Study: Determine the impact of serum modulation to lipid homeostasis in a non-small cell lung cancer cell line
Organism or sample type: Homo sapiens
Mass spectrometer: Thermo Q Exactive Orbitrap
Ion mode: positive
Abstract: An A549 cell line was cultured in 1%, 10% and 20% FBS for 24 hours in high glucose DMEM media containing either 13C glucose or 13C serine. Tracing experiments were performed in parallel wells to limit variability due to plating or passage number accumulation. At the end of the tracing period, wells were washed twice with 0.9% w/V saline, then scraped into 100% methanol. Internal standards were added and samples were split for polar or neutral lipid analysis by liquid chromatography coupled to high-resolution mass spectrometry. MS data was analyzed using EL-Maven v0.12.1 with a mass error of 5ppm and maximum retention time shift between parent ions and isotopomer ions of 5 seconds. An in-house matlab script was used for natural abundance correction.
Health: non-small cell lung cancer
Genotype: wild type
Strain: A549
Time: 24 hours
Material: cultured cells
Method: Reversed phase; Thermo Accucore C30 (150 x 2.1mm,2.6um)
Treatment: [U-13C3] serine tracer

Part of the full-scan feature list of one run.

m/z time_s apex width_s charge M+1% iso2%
357.066 1519 1.2e5 144 - - -
963.914 1519 1.0e5 5 - - -
372.100 1520 2.7e5 823 - - -
1368.156 1520 1.9e5 6 1 116 61
848.805 1520 1.4e5 6 1 66 -
397.237 1520 1.1e5 554 - - -
941.732 1520 1.1e5 7 - - -
596.290 1520 1.0e5 47 - - -
1338.189 1520 1.0e5 5 - - -
425.311 1520 1.0e5 91 - - -
1250.301 1520 1.0e5 37 - - -
1280.350 1520 9.9e4 70 - - -
438.306 1520 9.5e4 49 - - -
1206.332 1520 9.2e4 127 - - -
746.520 1520 9.1e4 32 - - -
852.249 1520 8.8e4 30 - - -
711.547 1521 4.7e5 8 1 60 -
338.253 1521 3.2e5 968 - - -
719.653 1521 2.4e5 6 - - -
673.591 1521 2.0e5 7 - - -
367.269 1521 1.6e5 107 - - -
332.331 1521 1.1e5 118 - - -
243.210 1521 1.0e5 10 - - -
557.409 1521 9.4e4 112 - - -
290.159 1521 9.4e4 90 - - -
788.573 1521 9.0e4 33 - - -
864.801 1521 9.0e4 5 - - -
631.193 1521 8.9e4 13 - - -
586.307 1521 3.4e5 977 - - -
936.836 1521 2.3e5 7 1 85 -
343.105 1521 1.4e5 627 - - -
962.912 1521 1.2e5 7 - - -
968.748 1521 1.1e5 9 - - -
924.268 1521 1.0e5 18 - - -
240.232 1521 1.0e5 133 - - -
324.237 1521 1.0e5 463 - - -
926.267 1521 8.9e4 13 - - -
912.835 1522 3.6e5 7 1 70 -
896.295 1522 9.3e4 17 - - -
371.357 1522 4.1e5 10 - - -
338.217 1522 1.9e5 960 - - -
1354.370 1522 1.1e5 33 - - -
942.734 1522 1.0e5 7 - - -
612.163 1523 1.7e5 624 - - -
549.415 1523 1.1e5 19 - - -
849.634 1523 9.8e4 10 - - -
566.572 1523 9.4e4 40 - - -
575.257 1523 9.0e4 17 - - -
1389.217 1524 6.5e5 6 1 122 55
281.051 1524 2.4e5 783 - - -
822.789 1524 1.5e5 9 - - -
1395.176 1524 1.2e5 8 - - -
760.463 1524 1.1e5 34 - - -
450.233 1524 1.1e5 147 - - -
763.415 1524 1.1e5 23 - - -
984.275 1524 9.0e4 40 - - -
542.391 1524 9.0e4 40 - - -
985.889 1524 8.8e4 19 - - -
958.871 1525 4.6e5 27 - - -
303.143 1525 3.3e5 922 - - -
910.822 1525 7.4e5 7 - - -
873.730 1525 3.9e5 8 1 67 24
453.238 1525 8.9e4 36 - - -
551.503 1526 4.0e5 7 1 35 -
823.794 1526 1.1e5 6 - - -
737.563 1526 4.7e5 8 1 57 -
915.778 1526 1.1e5 6 1 69 -
911.825 1527 4.6e5 7 - - -
886.821 1528 3.0e5 8 1 66 -
987.834 1528 1.2e5 35 - - -
1021.896 1529 9.2e4 10 - - -
834.790 1530 1.0e5 8 1 60 -
1020.893 1532 1.2e5 28 - - -
945.867 1533 3.2e5 19 1 34 -
961.819 1533 2.5e5 15 1 61 -
944.864 1535 5.4e5 17 - - -
763.578 1535 3.2e5 7 1 48 -
770.680 1535 2.6e5 6 1 60 -
1037.849 1535 1.4e5 10 1 89 -
403.232 1535 1.0e5 512 - - -
866.817 1536 5.4e5 9 1 69 21
692.634 1537 4.6e5 8 1 51 -
697.590 1538 1.1e5 6 1 64 -
923.804 1539 1.8e5 11 1 67 -
1011.834 1540 1.0e5 8 1 78 -
888.838 1540 9.1e4 18 - - -
678.618 1540 3.4e5 8 1 51 -
938.853 1541 1.4e5 10 1 84 -
704.634 1542 1.5e5 8 1 55 -
589.555 1544 1.0e5 6 1 54 -
897.788 1544 2.4e5 9 1 57 20
867.779 1544 2.0e5 8 1 51 -
912.838 1545 4.7e5 6 1 60 18
886.823 1545 1.4e5 8 1 72 -
1277.259 1548 1.6e5 5 1 73 39
563.541 1549 3.6e5 8 1 33 -
652.602 1549 2.6e5 8 1 43 -
365.105 1549 9.3e4 206 - - -
1270.214 1549 7.3e5 6 1 99 48
841.762 1550 3.1e5 9 1 61 18
970.879 1550 2.0e5 26 1 64 30
996.895 1550 1.5e5 28 - - -
960.911 1550 9.4e4 5 1 71 -
980.863 1550 3.5e5 9 1 73 -
1275.172 1550 1.5e5 6 1 106 40
871.772 1550 1.3e5 8 - - -
668.635 1550 1.3e5 4 - - -
1268.126 1551 3.2e5 6 1 100 62
661.532 1551 1.2e5 7 - - -
669.638 1551 1.1e5 5 - - -
1037.921 1552 9.8e4 12 - - -
938.853 1554 1.1e5 8 1 67 -
1294.142 1554 2.4e5 7 1 96 -
1039.865 1554 9.9e4 20 - - -
537.524 1555 2.5e5 8 1 34 -
1013.849 1555 1.1e5 29 1 68 -
694.650 1556 2.2e5 5 1 69 -
756.664 1556 1.0e5 5 - - -
1296.148 1556 1.4e5 8 - - -
687.547 1557 2.6e5 8 1 49 -
1322.246 1557 2.3e5 11 1 112 49
815.746 1557 1.7e5 8 1 61 -
1320.157 1557 1.6e5 7 1 106 70
1348.261 1557 3.9e5 6 1 117 57
727.709 1557 1.1e5 4 - - -
1381.320 1557 9.0e4 3 1 92 -
704.632 1558 5.9e5 8 1 56 13
1354.222 1558 9.7e4 6 - - -
720.607 1558 1.0e5 6 - - -
744.666 1559 1.0e5 5 - - -
1341.217 1560 3.2e5 10 1 117 59
1046.910 1560 2.0e5 8 1 78 -
963.834 1560 2.7e5 18 1 67 27
1374.276 1560 2.0e5 8 1 103 56
1296.230 1560 1.9e5 6 1 97 42
1237.154 1560 1.7e5 7 1 93 50
697.589 1561 7.5e5 15 1 49 -
713.562 1561 1.5e5 15 - - -
1060.926 1561 4.8e5 12 1 79 32
614.587 1562 6.3e5 8 1 46 -
939.825 1562 1.6e5 13 - - -
1020.895 1562 1.2e5 9 1 70 -
1367.233 1563 2.0e5 12 - - -
619.542 1563 2.0e5 6 - - -
1211.140 1563 1.9e5 6 1 84 45
1216.095 1563 9.8e4 3 1 84 -
937.819 1563 7.6e5 12 - - -
587.311 1563 9.8e4 87 - - -
730.648 1564 3.7e5 7 1 58 -
938.822 1565 4.4e5 12 - - -
935.875 1565 2.9e5 15 - - -
1368.236 1565 2.1e5 12 1 65 -
953.793 1565 1.6e5 12 1 69 -
725.611 1565 1.6e5 9 - - -
961.891 1565 1.4e5 19 - - -
739.578 1567 3.1e5 8 1 43 -
747.683 1567 1.3e5 8 - - -
1393.248 1567 2.4e5 7 1 108 66
888.837 1567 9.8e4 9 - - -
985.898 1569 6.5e5 24 1 37 -
605.550 1569 1.6e5 8 1 47 -
927.777 1570 3.2e5 9 1 61 -
989.850 1570 1.1e5 22 - - -
267.089 1571 8.7e4 43 - - -
1086.940 1571 9.4e4 30 - - -
384.193 1572 8.8e4 49 - - -
765.594 1574 1.0e5 12 - - -
885.788 1575 7.0e5 8 1 64 21
850.822 1575 1.2e5 13 - - -
607.566 1575 1.1e5 12 - - -
579.534 1575 1.8e5 8 1 41 -
901.763 1576 1.7e5 8 1 58 -
628.602 1576 1.1e5 9 - - -
1048.925 1577 1.3e5 11 1 81 -
915.857 1578 1.0e5 7 - - -
393.297 1578 9.1e4 23 - - -
1022.910 1579 1.5e5 9 1 68 -
1381.249 1579 1.3e5 8 1 97 80
914.853 1579 1.4e5 8 - - -
749.620 1580 4.2e5 13 1 62 -
1291.202 1580 1.6e5 6 1 100 56
659.573 1581 2.9e5 8 1 56 -
542.391 1581 9.2e4 529 - - -
973.898 1582 3.1e5 13 1 40 -
824.805 1582 8.9e4 5 1 74 -
680.634 1583 4.9e5 8 1 44 -
972.894 1583 4.7e5 12 - - -
1065.881 1583 1.1e5 6 1 69 -
381.297 1583 8.9e4 78 - - -
951.834 1583 8.8e4 11 - - -
789.852 1585 8.7e4 4 - - -
946.879 1585 7.6e5 10 1 62 21
798.712 1586 1.2e5 6 1 72 -
775.635 1586 5.1e5 8 1 64 16
791.611 1586 1.2e5 5 1 60 -
1010.910 1587 6.4e5 22 1 72 -
706.649 1587 5.8e5 8 1 48 14
477.464 1588 9.9e4 53 - - -
998.911 1591 1.3e5 15 1 67 -
921.867 1593 2.6e5 13 - - -
628.602 1593 2.6e5 8 1 48 -
732.664 1593 9.2e4 11 - - -
890.852 1593 1.3e5 18 - - -
920.864 1595 4.0e5 14 - - -
1039.865 1599 1.0e5 10 1 88 -
870.796 1599 1.1e5 7 - - -
1024.926 1600 9.5e4 21 - - -
1067.894 1600 9.2e4 6 - - -
869.793 1602 1.6e5 9 - - -
1008.894 1602 7.0e5 8 1 67 -
894.848 1602 2.4e5 11 1 66 -
491.374 1604 8.8e4 10 - - -
680.632 1605 3.3e5 8 1 56 -
991.865 1606 3.0e5 10 1 69 25
1333.320 1606 1.9e5 6 1 93 48
925.269 1606 9.0e4 13 - - -
760.463 1606 8.8e4 63 - - -
984.275 1606 9.5e4 16 - - -
1041.879 1606 9.2e4 14 - - -
838.821 1607 6.8e5 7 1 60 -
1331.231 1607 2.8e5 7 1 108 59
1302.208 1607 1.6e5 7 - - -
565.556 1607 1.3e5 7 - - -
596.290 1607 9.0e4 156 - - -
988.917 1607 7.4e5 13 1 24 -
1293.218 1607 2.9e5 6 1 99 52
843.776 1607 1.1e5 9 - - -
586.336 1607 1.0e5 228 - - -
851.251 1607 1.0e5 139 - - -
243.210 1608 1.3e5 9 - - -
836.237 1608 1.1e5 26 - - -
642.618 1608 1.1e5 7 - - -
675.595 1609 3.5e5 10 - - -
689.562 1609 3.1e5 10 - - -
731.548 1609 1.2e5 7 - - -
696.665 1609 4.1e5 7 1 56 -
257.226 1609 1.3e5 6 - - -
485.112 1609 1.2e5 13 - - -
1132.314 1609 9.3e4 36 - - -
290.159 1609 9.2e4 310 - - -
1340.161 1610 2.0e5 7 - - -
1331.078 1610 1.5e5 11 1 83 -
1029.837 1610 1.2e5 9 1 88 -
1342.169 1610 1.1e5 9 - - -
259.241 1610 1.1e5 7 - - -
1050.940 1610 1.0e5 11 1 81 -
651.609 1610 9.3e4 3 - - -
763.415 1610 9.0e4 98 - - -
965.849 1610 3.8e5 14 1 68 25
1088.956 1610 3.8e5 8 1 87 39
1348.264 1610 2.5e5 7 1 48 -
1060.926 1610 1.6e5 8 1 62 -
989.947 1610 1.5e5 10 - - -
988.943 1610 1.2e5 6 - - -
804.489 1610 1.1e5 27 - - -
758.566 1610 1.0e5 10 - - -
981.825 1610 9.1e4 14 1 92 -
287.273 1611 1.1e5 9 - - -
1345.248 1611 7.7e5 7 1 102 64
1341.165 1611 2.0e5 8 - - -
690.565 1611 1.9e5 10 - - -
384.295 1612 2.7e5 931 - - -
1350.202 1613 1.2e5 8 1 103 -
1372.267 1615 3.4e5 8 1 54 22
1017.880 1615 9.1e4 7 - - -
1012.925 1616 7.3e5 22 1 71 -
1361.669 1616 8.9e4 5 - - -
725.620 1617 2.8e5 6 1 49 -
939.834 1617 2.7e5 15 - - -
984.894 1619 2.4e5 9 1 64 -
940.838 1620 1.6e5 16 1 31 -
1298.173 1620 1.6e5 6 1 90 47
683.653 1621 1.3e5 8 - - -
751.636 1621 1.2e5 10 1 62 -
1206.332 1621 9.2e4 14 - - -
1371.264 1622 3.0e5 6 - - -
1307.231 1622 1.5e5 6 1 82 53
594.160 1623 2.7e5 42 1 28 -
1048.926 1623 1.5e5 8 1 93 43
663.547 1623 8.9e4 9 - - -
1250.175 1624 3.0e5 8 1 102 51
1040.948 1624 1.1e5 8 - - -
670.650 1624 1.0e5 6 - - -
1397.279 1626 2.1e5 5 1 89 -
962.928 1626 1.2e5 6 1 80 -
913.818 1627 1.6e5 11 1 71 -
464.130 1627 8.8e4 19 - - -
1022.910 1627 8.8e4 6 1 75 -
777.652 1628 2.4e5 7 1 55 -
1001.929 1629 2.4e5 12 - - -
1000.926 1631 3.9e5 10 - - -
1065.961 1632 3.1e5 9 1 45 -
1002.933 1632 1.1e5 12 - - -
974.911 1633 6.0e5 12 1 70 -
338.180 1634 2.3e5 932 - - -
322.177 1634 9.9e4 5 - - -
1064.956 1634 4.3e5 9 - - -
1088.956 1635 1.0e5 15 - - -
670.650 1635 9.7e4 11 - - -
656.634 1637 5.6e5 7 1 41 -
661.589 1637 1.2e5 8 1 63 -
682.649 1639 4.9e5 9 1 50 -
798.712 1642 4.2e5 7 1 60 23
734.680 1645 1.1e5 8 - - -
1067.894 1649 8.9e4 6 1 79 -
948.895 1651 2.8e5 22 - - -
925.270 1651 8.8e4 76 - - -
892.869 1652 1.1e5 10 - - -
1019.897 1653 2.1e5 9 - - -
949.898 1653 2.0e5 22 - - -
1036.926 1653 6.7e5 8 - - -
1037.929 1655 5.0e5 8 - - -
1020.900 1655 1.5e5 9 - - -
656.633 1656 2.5e5 8 1 56 -
922.879 1656 2.0e5 10 1 84 -
1009.854 1659 1.0e5 15 1 76 -
401.268 1659 9.1e4 325 - - -
993.881 1660 3.5e5 18 1 77 -
866.853 1660 1.8e5 8 1 75 -
1040.955 1663 2.2e5 23 - - -
696.758 1663 9.1e4 27 - - -
394.197 1665 1.1e5 10 - - -
621.598 1666 1.1e5 469 - - -
1064.957 1667 6.7e5 9 1 78 -
701.620 1669 3.6e5 8 1 52 -
1375.295 1669 1.2e5 5 1 87 -
572.307 1669 9.4e4 121 - - -
722.680 1671 4.3e5 10 1 61 -
1012.925 1671 2.3e5 8 1 73 -
1038.941 1673 5.0e5 15 1 67 -
753.651 1674 1.3e5 8 1 59 -
967.866 1676 3.3e5 9 1 60 -
607.456 1677 8.8e4 4 - - -
1090.972 1678 2.7e5 8 1 78 40
324.201 1678 2.5e5 955 - - -
1028.957 1678 1.3e5 12 - - -
774.712 1678 6.2e5 9 1 58 15
779.667 1678 9.0e4 8 - - -
1029.961 1680 9.2e4 10 - - -
941.850 1681 1.2e5 9 1 65 -
800.727 1683 3.6e5 8 1 56 22
1002.941 1684 3.1e5 9 - - -
1323.264 1687 3.6e5 6 1 97 52
1328.219 1687 1.1e5 6 1 132 51
675.604 1688 3.6e5 9 1 57 -
322.177 1690 1.0e5 3 - - -
406.138 1695 1.8e5 838 - - -
322.176 1697 8.7e4 8 - - -
1003.944 1697 2.3e5 9 - - -
710.680 1699 1.3e5 8 1 58 -
658.653 1699 8.8e4 378 - - -
1066.972 1701 4.0e5 8 1 70 32
976.926 1701 4.9e5 9 1 66 24
1042.972 1701 2.8e5 12 1 74 -
1206.331 1701 9.3e4 301 - - -
287.200 1702 1.5e5 578 - - -
1044.979 1704 9.4e4 16 - - -
1040.957 1705 3.0e5 9 1 79 -
273.184 1706 8.9e4 462 - - -
950.911 1708 2.1e5 9 1 69 22
1092.988 1710 1.2e5 10 1 86 -
750.712 1716 3.8e5 8 1 52 16
341.304 1716 1.2e5 580 - - -
1092.988 1720 9.7e4 8 1 72 -
1021.912 1722 1.5e5 9 1 78 -
1354.370 1722 1.0e5 83 - - -
322.176 1723 8.8e4 12 - - -
995.896 1728 3.0e5 8 1 63 21
549.416 1728 1.1e5 48 - - -
369.351 1729 6.1e5 10 1 28 -
729.652 1730 1.6e5 7 - - -
390.110 1731 9.8e4 385 - - -
751.715 1734 1.6e5 11 - - -
518.496 1734 1.6e5 403 - - -
969.880 1736 1.1e5 9 1 59 -
1280.350 1736 9.0e4 91 - - -
342.107 1737 1.8e5 594 - - -
1068.988 1738 1.0e5 8 1 77 -
209.081 1740 1.9e5 632 - - -
593.569 1743 1.6e5 446 - - -
1030.972 1746 9.1e4 22 - - -
1071.003 1751 9.6e4 15 - - -
698.680 1751 1.8e5 8 1 55 -
924.269 1753 1.0e5 502 - - -
1004.957 1754 2.1e5 8 1 77 33
269.189 1754 1.7e5 517 - - -
379.238 1755 7.3e5 824 - - -
303.195 1756 9.6e4 554 - - -
546.528 1757 2.6e5 410 - - -
844.224 1757 2.0e5 476 - - -
232.075 1757 3.2e5 786 - - -
574.558 1757 1.9e5 480 - - -
738.712 1759 9.0e4 9 - - -
978.941 1761 1.1e5 8 - - -
297.082 1764 6.8e5 905 - - -
630.622 1765 1.3e5 241 - - -
298.082 1769 1.3e5 571 - - -
355.069 1770 6.3e5 952 - - -
1044.988 1770 2.2e5 22 1 70 -
482.447 1770 1.1e5 387 - - -
